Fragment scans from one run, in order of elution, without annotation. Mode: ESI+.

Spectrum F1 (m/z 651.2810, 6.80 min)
{"peak_mz": [390.2444, 498.2065, 499.2075, 530.2241, 531.2339, 541.2200, 543.2016, 557.2174, 558.2209, 559.2332, 560.2328, 561.2415, 562.2465, 573.2503, 574.2509, 575.2280, 576.2316, 577.2425, 578.2432, 579.2530, 585.2070, 586.2217, 617.2405, 618.2455, 619.2579, 648.2438, 649.2668, 651.2792],
 "i": [16, 17, 21, 16, 17, 14, 28, 34, 19, 128, 54, 38, 28, 46, 21, 474, 187, 194, 59, 17, 18, 16, 19, 34, 16, 34, 999, 447]}

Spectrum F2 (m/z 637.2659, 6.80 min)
{"peak_mz": [471.2163, 491.2031, 501.2201, 536.2381, 537.2473, 538.2789, 544.2063, 545.2092, 546.2242, 547.2664, 548.2721, 549.2792, 558.2300, 563.2262, 564.2435, 565.2886, 575.2587, 577.2430, 579.2545, 593.3126, 607.2554, 609.2701, 611.2776, 621.3021, 634.1529, 635.1288, 635.2495, 637.2689],
 "i": [33, 123, 35, 125, 51, 46, 75, 37, 54, 280, 141, 43, 59, 77, 32, 74, 34, 34, 34, 39, 47, 99, 36, 55, 125, 999, 230, 305]}

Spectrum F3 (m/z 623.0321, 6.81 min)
{"peak_mz": [269.9209, 287.9344, 289.9298, 291.9258, 329.9470, 331.9424, 351.9506, 353.9461, 373.9541, 393.9633, 395.9573, 413.9693, 415.9654, 455.9832, 457.9780, 475.9897, 477.9844, 478.9836, 538.2545, 540.0038, 541.0068, 558.0153, 559.0179, 623.0321],
 "i": [40, 42, 72, 42, 44, 95, 73, 61, 44, 214, 41, 148, 108, 203, 69, 228, 351, 42, 51, 886, 119, 291, 37, 999]}

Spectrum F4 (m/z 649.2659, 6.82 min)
{"peak_mz": [462.1079, 502.2306, 514.2382, 515.2504, 530.2276, 531.2319, 543.2197, 557.2146, 558.2199, 559.2324, 560.2369, 561.2491, 573.2454, 575.2274, 576.2348, 577.2405, 578.2421, 586.2283, 587.2288, 615.2287, 616.2205, 618.2433, 619.2438, 646.2563, 647.1256, 647.2426, 647.4414, 649.2674],
 "i": [34, 28, 28, 34, 32, 30, 36, 82, 36, 88, 91, 43, 29, 692, 305, 103, 32, 38, 33, 43, 30, 54, 26, 33, 24, 69, 34, 999]}

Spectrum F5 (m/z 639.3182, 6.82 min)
{"peak_mz": [351.2905, 423.3506, 515.2358, 537.2802, 538.2566, 538.2922, 539.2971, 545.2156, 547.2670, 548.2697, 549.2822, 550.2219, 552.2714, 553.2715, 559.2281, 560.2266, 563.2280, 565.2797, 566.2805, 575.2590, 593.3069, 611.2809, 621.3034, 636.1312, 636.2578, 637.1295, 637.2609, 639.3170],
 "i": [27, 22, 19, 41, 31, 32, 18, 20, 293, 122, 32, 37, 48, 25, 35, 23, 18, 59, 37, 22, 37, 30, 50, 678, 56, 999, 127, 867]}

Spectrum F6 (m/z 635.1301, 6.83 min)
{"peak_mz": [355.0580, 357.0580, 471.2180, 474.2319, 488.2126, 503.2415, 505.2563, 519.2334, 536.2570, 537.2808, 538.2615, 547.2706, 548.2791, 552.2650, 557.2161, 558.2225, 563.2287, 565.2880, 575.2350, 577.1057, 589.2746, 601.2383, 617.1254, 618.1183, 632.4291, 633.1511, 633.4622, 635.1297],
 "i": [6, 7, 10, 6, 6, 11, 6, 6, 8, 6, 10, 35, 7, 7, 6, 27, 10, 7, 9, 8, 7, 8, 13, 7, 13, 57, 12, 999]}

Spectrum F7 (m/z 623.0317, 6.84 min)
{"peak_mz": [269.9232, 289.9303, 331.9422, 351.9502, 373.9560, 393.9635, 395.9592, 413.9694, 415.9662, 455.9821, 457.9785, 475.9902, 477.9851, 540.0042, 541.0063, 558.0154, 559.0179, 623.0317],
 "i": [37, 52, 110, 71, 40, 201, 43, 124, 119, 148, 52, 178, 306, 862, 85, 272, 36, 999]}

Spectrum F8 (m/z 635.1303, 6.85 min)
{"peak_mz": [358.0624, 451.2097, 466.2368, 492.2144, 493.2523, 494.2541, 503.2412, 521.2489, 522.2679, 523.2393, 532.2092, 537.2479, 538.2538, 544.2075, 547.2300, 548.2454, 565.2466, 566.2474, 595.2889, 617.1184, 618.1166, 621.2697, 622.2727, 631.4143, 632.4241, 633.1478, 633.4633, 635.1296],
 "i": [10, 14, 12, 15, 15, 11, 18, 21, 12, 10, 8, 11, 102, 10, 13, 10, 45, 18, 18, 15, 11, 16, 9, 10, 39, 56, 10, 999]}

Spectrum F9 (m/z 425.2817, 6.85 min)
{"peak_mz": [109.0350, 114.8910, 129.0004, 137.1058, 147.0534, 197.1152, 301.1247, 317.1017, 367.1808, 425.2805],
 "i": [32, 29, 30, 34, 37, 31, 42, 31, 56, 999]}

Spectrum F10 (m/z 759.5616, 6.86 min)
{"peak_mz": [177.0064, 184.0518, 239.0787, 250.0720, 250.1333, 264.2500, 339.2776, 371.2516, 523.2762, 524.2755, 541.2870, 553.2289, 610.2702, 616.2667, 697.1730, 707.9799, 756.4672, 757.4797, 757.5397, 759.5618],
 "i": [41, 42, 58, 59, 43, 43, 47, 53, 146, 41, 41, 37, 127, 41, 41, 49, 39, 90, 78, 999]}

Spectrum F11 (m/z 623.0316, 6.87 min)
{"peak_mz": [331.9420, 351.9506, 353.9461, 393.9625, 413.9698, 415.9655, 455.9826, 457.9751, 475.9890, 477.9850, 478.9822, 540.0035, 541.0081, 558.0144, 623.0312],
 "i": [74, 56, 40, 147, 91, 94, 154, 51, 150, 276, 35, 739, 62, 252, 999]}

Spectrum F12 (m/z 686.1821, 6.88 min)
{"peak_mz": [482.1465, 483.1569, 521.2267, 526.1409, 527.1466, 537.2225, 538.2256, 555.1792, 556.1822, 557.1771, 564.1569, 565.1532, 565.2255, 582.1649, 583.1667, 584.1686, 592.1509, 593.1578, 593.2162, 594.1564, 599.1704, 600.1719, 601.1694, 602.1722, 642.1854, 652.4796, 653.4866, 668.1821],
 "i": [59, 48, 38, 75, 37, 92, 59, 306, 95, 106, 72, 38, 43, 167, 42, 102, 143, 51, 63, 76, 999, 313, 376, 143, 44, 62, 45, 43]}

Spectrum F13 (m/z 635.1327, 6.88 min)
{"peak_mz": [451.2081, 452.2131, 465.2242, 466.2312, 477.2607, 492.2126, 493.2560, 494.2625, 503.2411, 504.2472, 509.2161, 521.2521, 522.2574, 523.2313, 526.2545, 537.2473, 538.2552, 539.2578, 547.2325, 548.2370, 549.2471, 565.2432, 566.2488, 567.2538, 595.2906, 596.2947, 621.2702, 622.2727],
 "i": [125, 43, 129, 176, 31, 103, 170, 84, 139, 47, 29, 278, 73, 77, 44, 133, 999, 150, 114, 45, 46, 685, 258, 29, 198, 29, 184, 31]}

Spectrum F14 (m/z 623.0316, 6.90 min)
{"peak_mz": [287.9367, 289.9282, 331.9425, 351.9517, 353.9452, 393.9630, 413.9712, 415.9664, 455.9831, 457.9770, 475.9904, 477.9860, 478.9877, 522.2585, 540.0043, 541.0080, 558.0149, 623.0317],
 "i": [38, 41, 90, 69, 39, 151, 97, 122, 137, 46, 173, 329, 43, 44, 817, 86, 296, 999]}

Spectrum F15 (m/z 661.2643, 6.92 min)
{"peak_mz": [420.2539, 443.2180, 468.4369, 474.3761, 487.2085, 499.2440, 500.2486, 501.2243, 515.2404, 516.2460, 521.2518, 522.2558, 525.2274, 543.2398, 544.2423, 559.2294, 560.2387, 571.2296, 572.2380, 573.2471, 574.2548, 588.2358, 617.2767, 629.2409, 630.2492, 658.4936, 659.4690, 661.2628],
 "i": [271, 155, 236, 145, 146, 490, 298, 277, 971, 452, 999, 498, 148, 279, 143, 257, 219, 243, 232, 667, 440, 265, 333, 322, 268, 603, 491, 376]}

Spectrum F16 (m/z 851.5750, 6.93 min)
{"peak_mz": [111.0843, 126.0284, 184.0531, 283.2491, 343.2114, 485.1108, 582.3738, 613.4161, 639.2868, 641.2314, 667.4576, 668.4726, 705.2214, 721.1898, 807.4808, 833.5455, 848.3569, 848.5589, 849.0635, 849.5504, 849.5976, 851.5754],
 "i": [7, 10, 65, 22, 8, 7, 8, 9, 9, 9, 8, 8, 11, 12, 7, 8, 7, 16, 8, 16, 23, 999]}

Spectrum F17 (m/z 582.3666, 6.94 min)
{"peak_mz": [123.0883, 177.0892, 227.1579, 235.1434, 309.2679, 310.2721, 399.3644, 400.3626, 451.2049, 490.2245, 537.2396, 538.2480, 549.2672, 550.2615, 551.2645, 558.0121, 563.2634, 564.2670, 567.2488, 579.2041, 579.2640, 579.3087, 579.3680, 579.4172, 580.2719, 580.3793, 580.7664, 582.3657],
 "i": [11, 7, 9, 7, 33, 15, 7, 10, 8, 9, 7, 8, 9, 10, 13, 15, 15, 7, 8, 8, 12, 10, 14, 13, 18, 7, 7, 999]}

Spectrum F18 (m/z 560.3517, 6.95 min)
{"peak_mz": [125.0670, 133.0574, 309.2675, 310.2692, 557.3438, 557.4081, 557.4539, 557.8461, 558.3490, 560.3521],
 "i": [6, 6, 52, 16, 18, 6, 6, 7, 6, 999]}

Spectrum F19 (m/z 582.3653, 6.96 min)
{"peak_mz": [149.0167, 299.2983, 309.2725, 316.2406, 419.2184, 439.2786, 491.2374, 503.2449, 519.9631, 521.2510, 524.3164, 537.1978, 539.2585, 549.2511, 551.2603, 551.3134, 553.2829, 579.2393, 579.3068, 579.3777, 580.2624, 580.3040, 580.3968, 580.4871, 582.3662],
 "i": [48, 51, 77, 41, 43, 43, 44, 49, 42, 52, 40, 39, 44, 44, 54, 43, 44, 47, 150, 83, 80, 145, 58, 84, 999]}

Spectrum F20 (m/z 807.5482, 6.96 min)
{"peak_mz": [105.0380, 180.0635, 184.0521, 203.0828, 233.1766, 338.2066, 344.2872, 479.2358, 541.1721, 549.4739, 552.2734, 553.2819, 617.2167, 639.2811, 640.2868, 641.2934, 680.2604, 683.2416, 721.1970, 730.5327, 738.1829, 772.5214, 804.5148, 804.6003, 805.0238, 805.5224, 805.6323, 807.5497],
 "i": [14, 16, 29, 9, 9, 9, 9, 9, 9, 10, 29, 12, 11, 54, 28, 11, 9, 19, 9, 9, 11, 10, 48, 17, 36, 38, 10, 999]}

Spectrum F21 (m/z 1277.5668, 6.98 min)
{"peak_mz": [550.2575, 551.2633, 552.2719, 553.2750, 579.2605, 607.2546, 637.2668, 638.2703, 639.2825, 640.2849, 641.2889, 642.2907, 661.2678],
 "i": [23, 20, 136, 48, 18, 32, 327, 171, 999, 394, 77, 13, 13]}

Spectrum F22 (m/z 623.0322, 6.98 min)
{"peak_mz": [393.9630, 415.9661, 455.9837, 475.9909, 477.9867, 485.2312, 515.2419, 531.2369, 532.2418, 533.2452, 540.0046, 549.2488, 550.2507, 558.0161, 559.2333, 560.2358, 591.2599, 592.2639, 593.2663, 621.2666, 623.0322],
 "i": [41, 31, 39, 44, 122, 32, 55, 342, 139, 32, 319, 185, 92, 83, 288, 113, 999, 382, 89, 33, 855]}

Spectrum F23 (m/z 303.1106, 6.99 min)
{"peak_mz": [200.0656, 202.0771, 207.0711, 208.0783, 209.0877, 213.0732, 215.0750, 216.0943, 222.0791, 223.0862, 224.0909, 228.0631, 229.0708, 230.0930, 235.0690, 236.0776, 237.0867, 238.0904, 242.0954, 243.0853, 244.0885, 246.1111, 250.0939, 251.1022, 252.0934, 253.0950, 259.1004, 264.0932],
 "i": [16, 18, 18, 23, 26, 27, 38, 37, 70, 67, 20, 25, 116, 53, 43, 220, 210, 47, 63, 88, 34, 22, 142, 999, 241, 19, 25, 22]}

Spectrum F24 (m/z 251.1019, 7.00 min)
{"peak_mz": [117.0283, 131.0450, 187.0570, 194.0627, 195.0737, 200.0642, 201.0710, 202.0787, 206.0670, 207.0726, 208.0808, 209.0840, 214.0774, 215.0703, 216.0778, 216.0956, 221.0550, 222.0791, 223.0856, 228.0620, 229.0698, 230.0785, 236.0774, 237.0849, 238.0876, 243.0859, 244.0912, 251.1027],
 "i": [29, 27, 32, 49, 29, 32, 155, 70, 29, 53, 190, 82, 60, 273, 55, 92, 29, 243, 178, 27, 492, 42, 532, 434, 44, 82, 66, 999]}

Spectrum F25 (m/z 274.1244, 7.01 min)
{"peak_mz": [181.0553, 201.0760, 207.0703, 213.0741, 214.0563, 214.0826, 215.0661, 220.0605, 221.0669, 222.0789, 223.0887, 227.0706, 228.0616, 229.0863, 235.0868, 236.0776, 237.0882, 237.1014, 242.0973, 243.0860, 244.0878, 250.0938, 251.1012, 252.1061, 256.2493, 258.1106, 274.1226],
 "i": [28, 22, 36, 57, 34, 43, 42, 67, 66, 162, 62, 55, 60, 257, 86, 856, 194, 228, 347, 999, 113, 68, 684, 33, 67, 152, 137]}

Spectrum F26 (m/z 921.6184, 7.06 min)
{"peak_mz": [309.2662, 310.2714, 921.6187],
 "i": [10, 14, 999]}

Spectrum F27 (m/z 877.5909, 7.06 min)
{"peak_mz": [309.2674, 310.2704, 877.5917],
 "i": [11, 10, 999]}

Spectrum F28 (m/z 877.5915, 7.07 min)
{"peak_mz": [309.2673, 310.2700, 875.6475, 877.5912],
 "i": [17, 15, 11, 999]}

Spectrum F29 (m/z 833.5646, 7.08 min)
{"peak_mz": [309.2661, 310.2695, 833.5646],
 "i": [10, 7, 999]}

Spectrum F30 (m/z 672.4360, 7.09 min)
{"peak_mz": [163.9841, 301.2005, 313.1671, 314.1663, 328.1927, 531.4331, 564.2705, 568.2675, 569.2661, 577.2453, 582.2880, 583.2833, 595.2522, 629.4164, 630.4182, 637.2679, 642.4947, 643.4988, 644.5045, 651.2755, 669.2926, 669.4517, 670.2946, 670.4026, 670.4482, 670.5196, 670.8977, 672.4371],
 "i": [33, 18, 62, 18, 28, 23, 21, 31, 19, 25, 76, 28, 26, 56, 23, 32, 939, 275, 52, 16, 308, 101, 162, 37, 61, 19, 15, 999]}

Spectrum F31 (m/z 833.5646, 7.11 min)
{"peak_mz": [184.0517, 301.1999, 302.2021, 309.2673, 310.2705, 577.2211, 579.4343, 830.5800, 831.5137, 833.5645],
 "i": [9, 59, 9, 9, 10, 5, 15, 7, 7, 999]}

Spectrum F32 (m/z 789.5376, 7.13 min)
{"peak_mz": [309.2670, 310.2711, 687.4795, 703.4777, 789.5372],
 "i": [8, 7, 9, 12, 999]}

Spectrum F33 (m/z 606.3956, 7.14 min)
{"peak_mz": [89.0262, 133.0589, 144.0517, 550.2550, 551.2601, 603.4414, 603.8900, 604.3619, 604.8593, 606.3950],
 "i": [6, 8, 6, 35, 9, 6, 5, 8, 7, 999]}

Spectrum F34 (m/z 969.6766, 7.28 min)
{"peak_mz": [133.0570, 474.3123, 535.2667, 629.1622, 881.6232, 882.6458, 966.6099, 967.6177, 967.6815, 969.6760],
 "i": [5, 7, 5, 6, 10, 6, 14, 8, 9, 999]}

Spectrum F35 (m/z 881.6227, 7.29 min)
{"peak_mz": [878.5546, 881.6227],
 "i": [7, 999]}

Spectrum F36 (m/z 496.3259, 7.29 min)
{"peak_mz": [89.0225, 109.0732, 133.0600, 143.0672, 144.0500, 166.0652, 213.1067, 249.1085, 256.2434, 375.3220, 420.2724, 438.4078, 439.3732, 440.3767, 461.3265, 471.8133, 481.2574, 481.5110, 493.3220, 494.3396, 494.3947, 496.3254],
 "i": [9, 7, 10, 6, 8, 12, 7, 6, 6, 5, 6, 7, 26, 14, 5, 8, 13, 6, 9, 8, 9, 999]}

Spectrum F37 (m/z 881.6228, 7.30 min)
{"peak_mz": [881.6229],
 "i": [999]}

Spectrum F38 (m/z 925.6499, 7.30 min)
{"peak_mz": [184.0512, 922.6060, 923.5847, 923.6666, 925.6486],
 "i": [7, 5, 5, 5, 999]}

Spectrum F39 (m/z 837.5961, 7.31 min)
{"peak_mz": [837.5958],
 "i": [999]}

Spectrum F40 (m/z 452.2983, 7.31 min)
{"peak_mz": [89.0269, 111.0897, 133.0561, 154.9875, 196.0663, 315.1442, 395.3286, 428.2803, 449.2891, 449.7898, 450.3055, 452.2982],
 "i": [7, 6, 10, 8, 6, 8, 7, 5, 71, 38, 8, 999]}

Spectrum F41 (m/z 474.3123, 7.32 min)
{"peak_mz": [89.0269, 133.0596, 147.0910, 166.0648, 299.1675, 307.0960, 357.1968, 367.3032, 457.3041, 471.3355, 472.2509, 472.3309, 474.3119],
 "i": [23, 20, 15, 16, 15, 20, 13, 16, 16, 33, 12, 18, 999]}

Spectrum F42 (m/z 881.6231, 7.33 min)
{"peak_mz": [184.0524, 381.2896, 879.5648, 881.6225],
 "i": [11, 8, 7, 999]}

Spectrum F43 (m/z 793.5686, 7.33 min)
{"peak_mz": [793.5692],
 "i": [999]}

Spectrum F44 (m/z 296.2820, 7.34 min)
{"peak_mz": [72.0080, 73.0114, 83.0512, 88.0428, 93.0378, 95.0527, 97.0691, 100.0436, 114.0619, 115.0663, 121.0710, 128.0794, 129.0832, 135.0903, 142.0970, 149.1065, 156.1137, 170.1313, 184.1481, 198.1651, 226.1975, 240.2148, 254.2365, 254.2690, 265.0015, 266.9826, 283.0152, 296.2821],
 "i": [385, 16, 22, 14, 14, 23, 22, 38, 137, 12, 18, 174, 16, 20, 144, 14, 127, 50, 40, 23, 18, 25, 18, 27, 18, 13, 20, 999]}

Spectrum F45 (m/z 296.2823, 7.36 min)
{"peak_mz": [69.0337, 72.0083, 73.0124, 83.0512, 95.0532, 97.0684, 100.0428, 109.0703, 111.0870, 114.0616, 121.0725, 128.0787, 135.0896, 142.0972, 156.1136, 170.1302, 184.1473, 198.1638, 225.0229, 226.2052, 240.2174, 248.9744, 254.2296, 254.2669, 255.2718, 266.9831, 283.0136, 296.2821],
 "i": [40, 512, 30, 42, 25, 32, 44, 14, 17, 212, 19, 174, 21, 194, 142, 80, 32, 33, 20, 16, 31, 16, 16, 37, 14, 23, 28, 999]}

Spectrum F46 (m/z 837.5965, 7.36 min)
{"peak_mz": [184.0515, 834.5814, 835.5368, 837.5957],
 "i": [24, 9, 8, 999]}

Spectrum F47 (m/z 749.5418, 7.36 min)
{"peak_mz": [749.5421],
 "i": [999]}

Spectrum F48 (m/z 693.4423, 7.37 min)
{"peak_mz": [89.0259, 139.0856, 161.0704, 177.0928, 184.0512, 188.0831, 311.2816, 312.2838, 377.2072, 381.2924, 421.2301, 464.3702, 465.3800, 496.4672, 531.3832, 549.2417, 551.2801, 553.4737, 627.4173, 649.4097, 649.9202, 673.4673, 690.4001, 690.5111, 691.1573, 691.3878, 691.4784, 693.4406],
 "i": [11, 8, 16, 8, 16, 10, 101, 31, 10, 12, 14, 39, 19, 10, 18, 8, 8, 24, 10, 9, 15, 13, 12, 16, 9, 20, 30, 999]}

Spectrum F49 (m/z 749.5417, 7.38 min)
{"peak_mz": [749.5419],
 "i": [999]}

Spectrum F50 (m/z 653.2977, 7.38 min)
{"peak_mz": [465.2242, 466.2275, 479.2409, 480.2479, 481.2508, 503.2407, 504.2480, 521.2531, 522.2541, 537.2446, 547.2323, 548.2393, 551.2621, 552.2719, 565.2432, 566.2465, 567.2491, 580.2677, 581.2706, 582.2729, 621.2712, 622.2741, 649.4149, 649.9161, 650.4166, 650.9176, 651.4177, 653.2975],
 "i": [121, 46, 30, 147, 52, 51, 23, 57, 23, 14, 27, 16, 12, 17, 999, 399, 61, 240, 104, 20, 98, 42, 71, 616, 387, 133, 38, 633]}

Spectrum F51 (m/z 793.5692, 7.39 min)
{"peak_mz": [184.0524, 283.0050, 530.4487, 623.3016, 643.2492, 649.9197, 778.5674, 778.6310, 790.4881, 790.5705, 791.4932, 791.5441, 791.5874, 793.5686],
 "i": [17, 13, 19, 6, 5, 6, 7, 7, 11, 8, 6, 6, 11, 999]}

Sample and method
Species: Rivulariaceae (cyanobacteria)
Mass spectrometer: maXis
Preparation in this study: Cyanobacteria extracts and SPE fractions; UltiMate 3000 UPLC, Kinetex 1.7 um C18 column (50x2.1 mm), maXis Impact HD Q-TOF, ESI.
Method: C18 reversed phase LC-MS/MS, maXis Q-TOF, ESI
Dataset: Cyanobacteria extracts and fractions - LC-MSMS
